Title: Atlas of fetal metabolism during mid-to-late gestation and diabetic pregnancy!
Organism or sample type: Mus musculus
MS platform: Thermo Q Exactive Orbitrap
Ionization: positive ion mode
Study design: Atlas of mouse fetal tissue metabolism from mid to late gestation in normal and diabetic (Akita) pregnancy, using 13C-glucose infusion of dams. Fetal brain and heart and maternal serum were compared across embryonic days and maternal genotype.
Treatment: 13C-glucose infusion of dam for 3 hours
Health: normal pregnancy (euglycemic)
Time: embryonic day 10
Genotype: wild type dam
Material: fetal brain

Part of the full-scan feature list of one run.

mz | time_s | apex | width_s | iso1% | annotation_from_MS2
269.2097 | 99 | 5.6e5 | 11 | - |
282.3466 | 99 | 5.5e5 | 25 | - |
282.3165 | 99 | 5.5e5 | 31 | - |
382.2775 | 99 | 5.5e5 | 17 | - |
326.2308 | 99 | 5.3e5 | 23 | - |
295.2726 | 99 | 5.3e5 | 31 | - |
286.2358 | 99 | 4.9e5 | 25 | - |
485.3561 | 99 | 4.8e5 | 23 | - |
184.1687 | 99 | 4.7e5 | 31 | - |
451.3799 | 99 | 4.6e5 | 25 | - |
336.3242 | 99 | 4.2e5 | 28 | - |
440.3194 | 99 | 3.7e5 | 23 | - |
70.0649 | 99 | 3.4e5 | 31 | - |
303.2148 | 99 | 3.4e5 | 11 | - |
310.2567 | 99 | 3.4e5 | 20 | - |
295.2248 | 99 | 3.3e5 | 23 | - |
340.2676 | 99 | 3.2e5 | 20 | - |
316.3191 | 102 | 1.1e7 | 25 | 20 | C19H42NO2+
278.2465 | 102 | 8.2e6 | 25 | 20 |
316.2828 | 102 | 7.4e6 | 23 | 20 |
294.2411 | 102 | 4.7e6 | 25 | 19 |
265.2511 | 102 | 3.4e6 | 28 | 21 |
387.1909 | 102 | 2.9e6 | 25 | 22 |
228.2310 | 102 | 2.6e6 | 25 | 12 |
509.5013 | 102 | 2.1e6 | 25 | 43 |
420.1993 | 102 | 1.7e6 | 20 | 23 |
292.2253 | 102 | 1.6e6 | 23 | 24 |
282.2983 | 102 | 1.3e6 | 39 | - |
283.1159 | 102 | 1.3e6 | 20 | - |
511.5175 | 102 | 1.2e6 | 28 | 39 |
326.2516 | 102 | 9.5e5 | 17 | - |
308.2202 | 102 | 8.9e5 | 23 | - |
384.2937 | 102 | 8.1e5 | 17 | - |
324.2362 | 102 | 7.9e5 | 14 | - |
296.1837 | 102 | 6.0e5 | 17 | - |
280.1386 | 102 | 6.0e5 | 25 | - |
395.2983 | 102 | 5.7e5 | 17 | - |
267.1210 | 102 | 5.6e5 | 23 | - |
249.1684 | 102 | 5.1e5 | 17 | - |
272.1841 | 102 | 4.9e5 | 14 | - |
404.1765 | 102 | 4.8e5 | 23 | - |
418.1836 | 102 | 4.5e5 | 14 | - |
228.1946 | 102 | 3.4e5 | 20 | - |
273.2887 | 102 | 3.4e5 | 37 | - |
91.2853 | 102 | 3.3e5 | 22 | - |
288.2879 | 104 | 4.1e7 | 25 | 18 |
314.2671 | 104 | 5.4e6 | 23 | 21 |
312.2514 | 104 | 2.5e6 | 23 | 24 |
419.1678 | 104 | 2.5e6 | 20 | 24 |
310.2359 | 104 | 2.2e6 | 23 | 18 |
251.1841 | 104 | 2.1e6 | 17 | 14 |
282.3240 | 104 | 1.9e6 | 31 | - |
436.1941 | 104 | 1.4e6 | 20 | 26 |
200.1999 | 104 | 1.2e6 | 25 | - |
328.2461 | 104 | 1.2e6 | 23 | 25 |
481.4703 | 104 | 1.1e6 | 20 | - |
401.1574 | 104 | 8.4e5 | 17 | 28 |
242.1736 | 104 | 7.2e5 | 20 | - |
282.3393 | 104 | 6.4e5 | 25 | - |
266.1948 | 104 | 5.7e5 | 17 | - |
200.1635 | 104 | 5.6e5 | 20 | - |
280.3174 | 104 | 5.6e5 | 25 | - |
400.3399 | 104 | 5.5e5 | 20 | - |
360.1997 | 104 | 5.1e5 | 17 | - |
292.2384 | 104 | 4.8e5 | 17 | - |
544.3370 | 104 | 4.4e5 | 20 | - |
325.2469 | 104 | 3.7e5 | 20 | - |
290.2094 | 104 | 3.6e5 | 23 | - |
207.1580 | 104 | 3.6e5 | 14 | - |
540.5510 | 104 | 3.3e5 | 28 | - |
258.2778 | 107 | 7.4e6 | 20 | 16 |
496.3370 | 107 | 3.8e6 | 20 | 26 |
163.1320 | 107 | 3.2e6 | 17 | - |
186.1480 | 107 | 1.7e6 | 17 | - |
524.3683 | 107 | 1.5e6 | 25 | 34 |
276.2310 | 107 | 1.3e6 | 23 | 24 |
309.2252 | 107 | 1.1e6 | 20 | - |
180.1585 | 107 | 9.2e5 | 14 | - |
330.2619 | 107 | 9.1e5 | 28 | - |
198.1843 | 107 | 8.3e5 | 31 | - |
330.3348 | 107 | 7.3e5 | 23 | - |
520.3370 | 107 | 7.2e5 | 20 | 31 |
198.1480 | 107 | 6.8e5 | 20 | - |
522.3534 | 107 | 6.1e5 | 23 | - |
307.2361 | 107 | 4.6e5 | 25 | - |
191.1268 | 107 | 3.9e5 | 14 | - |
227.1629 | 107 | 3.9e5 | 11 | - |
469.1726 | 107 | 3.7e5 | 14 | - |
272.2570 | 107 | 3.5e5 | 25 | - |
214.1791 | 107 | 3.1e5 | 17 | - |
281.8982 | 107 | 3.1e5 | 28 | - |
230.2467 | 110 | 1.6e7 | 17 | 14 |
282.2645 | 110 | 1.9e6 | 20 | - |
212.1635 | 110 | 1.3e6 | 23 | 18 |
171.1484 | 110 | 1.0e6 | 26 | - |
155.1059 | 110 | 8.7e5 | 23 | - |
109.1010 | 110 | 6.2e5 | 23 | - |
300.2879 | 110 | 5.9e5 | 31 | - |
264.2077 | 110 | 4.3e5 | 14 | - |
388.2520 | 110 | 4.0e5 | 11 | - |
215.1266 | 110 | 3.3e5 | 14 | - |
241.1898 | 113 | 1.2e7 | 11 | 14 |
172.1324 | 113 | 1.1e7 | 20 | 10 | C9H18NO2+
229.1899 | 113 | 3.9e6 | 14 | 12 |
135.1010 | 113 | 2.3e6 | 11 | - |
301.2833 | 113 | 1.4e6 | 14 | - |
193.1426 | 113 | 1.3e6 | 14 | - |
188.1637 | 113 | 8.4e5 | 11 | - |
315.1320 | 113 | 8.0e5 | 14 | - |
282.1531 | 113 | 7.7e5 | 26 | 32 |
343.2936 | 113 | 6.7e5 | 14 | - |
221.1637 | 113 | 6.2e5 | 14 | - |
224.1632 | 113 | 4.9e5 | 17 | - |
434.1783 | 113 | 4.6e5 | 11 | - |
344.2258 | 113 | 4.5e5 | 14 | - |
182.1532 | 113 | 4.5e5 | 23 | - |
210.1478 | 113 | 4.1e5 | 14 | - |
269.1270 | 113 | 3.5e5 | 17 | - |
302.1945 | 116 | 3.8e6 | 11 | 14 |
190.1430 | 116 | 2.9e6 | 11 | - |
158.1168 | 116 | 1.9e6 | 26 | - |
170.1532 | 116 | 1.2e6 | 14 | - |
221.1688 | 116 | 9.1e5 | 23 | 32 |
228.1583 | 116 | 4.3e5 | 20 | - |
152.1274 | 116 | 4.2e5 | 20 | - |
292.2104 | 116 | 3.3e5 | 11 | - |
192.1585 | 119 | 5.8e8 | 11 | 10 | Triisopropanolamine, C9H21NO3 [M+H]+
174.1481 | 119 | 5.7e6 | 14 | 8 |
256.1295 | 119 | 3.1e6 | 11 | - |
88.0750 | 119 | 2.1e6 | 8 | - |
256.1741 | 119 | 1.7e6 | 8 | - |
239.1476 | 119 | 1.2e6 | 8 | - |
193.1555 | 119 | 1.2e6 | 8 | - |
215.1742 | 119 | 1.1e6 | 11 | - |
285.2876 | 119 | 7.6e5 | 45 | 22 |
558.4509 | 119 | 5.8e5 | 8 | - |
191.9451 | 119 | 4.8e5 | 8 | - |
216.1585 | 119 | 4.0e5 | 20 | - |
218.1549 | 119 | 3.8e5 | 20 | - |
193.1910 | 119 | 3.7e5 | 8 | - |
192.3700 | 119 | 3.4e5 | 8 | - |
201.1587 | 122 | 7.3e7 | 11 | 10 |
184.1325 | 122 | 5.3e6 | 11 | - | C10H18NO2+
200.1443 | 122 | 3.8e6 | 20 | 18 |
160.1324 | 122 | 2.4e6 | 14 | 9 | C8H18NO2+
247.1653 | 122 | 1.7e6 | 11 | - |
156.1376 | 122 | 1.4e6 | 11 | - |
195.1218 | 122 | 1.4e6 | 8 | - |
310.2208 | 122 | 6.2e5 | 12 | - |
142.1220 | 122 | 5.9e5 | 23 | - |
185.1275 | 122 | 4.6e5 | 17 | - |
212.1482 | 122 | 4.4e5 | 8 | - |
138.1271 | 122 | 4.2e5 | 8 | - |
229.1534 | 122 | 3.9e5 | 27 | - |
244.1528 | 122 | 3.3e5 | 12 | - |
204.1220 | 122 | 3.3e5 | 55 | - | C9H18NO4+
282.2938 | 124 | 1.1e6 | 20 | - |
199.1478 | 124 | 8.8e5 | 20 | - |
118.0859 | 124 | 7.9e5 | 38 | - |
114.0911 | 124 | 7.2e5 | 27 | - |
282.4026 | 124 | 4.3e5 | 18 | - |
192.1902 | 127 | 6.7e5 | 14 | - |
304.2591 | 127 | 6.0e5 | 27 | 16 |
146.1168 | 127 | 4.0e5 | 33 | - | C7H16NO2+
313.3194 | 127 | 3.1e5 | 60 | - |
170.1168 | 130 | 1.3e6 | 55 | 10 |
462.2953 | 130 | 6.5e5 | 18 | 22 |
198.0516 | 133 | 6.2e6 | 24 | 5 | C5H13NO5P+
181.0252 | 133 | 3.7e6 | 24 | 6 | C5H10O5P+
222.0515 | 133 | 5.4e5 | 28 | - |
173.1277 | 133 | 3.3e5 | 34 | - |
208.1534 | 136 | 6.0e5 | 43 | 12 |
381.2953 | 139 | 5.6e5 | 55 | 23 |
298.0951 | 142 | 3.1e6 | 40 | 16 | 5'-methylthioadenosine, C11H15N5O3S [M+H]+
192.1885 | 146 | 3.7e5 | 19 | - |
202.1792 | 152 | 2.9e6 | 34 | 11 |
123.0549 | 155 | 6.0e6 | 28 | 7 | C6H6N2O [M+H]+
188.1273 | 158 | 1.8e6 | 58 | 12 |
104.0705 | 158 | 1.1e6 | 150 | - |
246.1687 | 158 | 7.3e5 | 50 | 13 |
244.2622 | 158 | 3.1e5 | 75 | 17 |
153.0651 | 161 | 1.6e6 | 31 | 8 | C7H8N2O2 [M+H]+
146.0264 | 170 | 3.4e5 | 47 | 12 |
232.1532 | 180 | 8.2e6 | 50 | 16 | C11H22NO4+
242.0987 | 199 | 1.7e6 | 44 | 9 | pantothenic acid, C9H17NO5 [M+Na]+
234.0758 | 199 | 1.0e6 | 161 | 8 |
134.0265 | 202 | 5.6e5 | 41 | 6 |
220.1168 | 205 | 1.6e7 | 54 | 10 | pantothenic acid, C9H17NO5 [M+H]+
268.1026 | 205 | 1.3e6 | 41 | 16 | C10H13N5O4 [M+H]+
136.0612 | 221 | 4.9e6 | 31 | 8 |
132.0650 | 221 | 1.2e6 | 38 | 8 | C5H10NO3+
218.1376 | 221 | 1.1e6 | 48 | - |
144.0649 | 221 | 4.8e5 | 47 | 8 |
114.0548 | 230 | 4.3e5 | 38 | 8 |
114.0660 | 233 | 5.4e6 | 35 | 4 |
158.1169 | 236 | 1.2e6 | 38 | 9 | C8H16NO2+
377.1718 | 236 | 5.3e5 | 25 | 15 |
276.1790 | 236 | 3.3e5 | 57 | 19 |
166.0854 | 239 | 3.5e7 | 22 | 11 | C9H12NO2+
120.0804 | 239 | 4.1e6 | 22 | 8 | C8H10N+
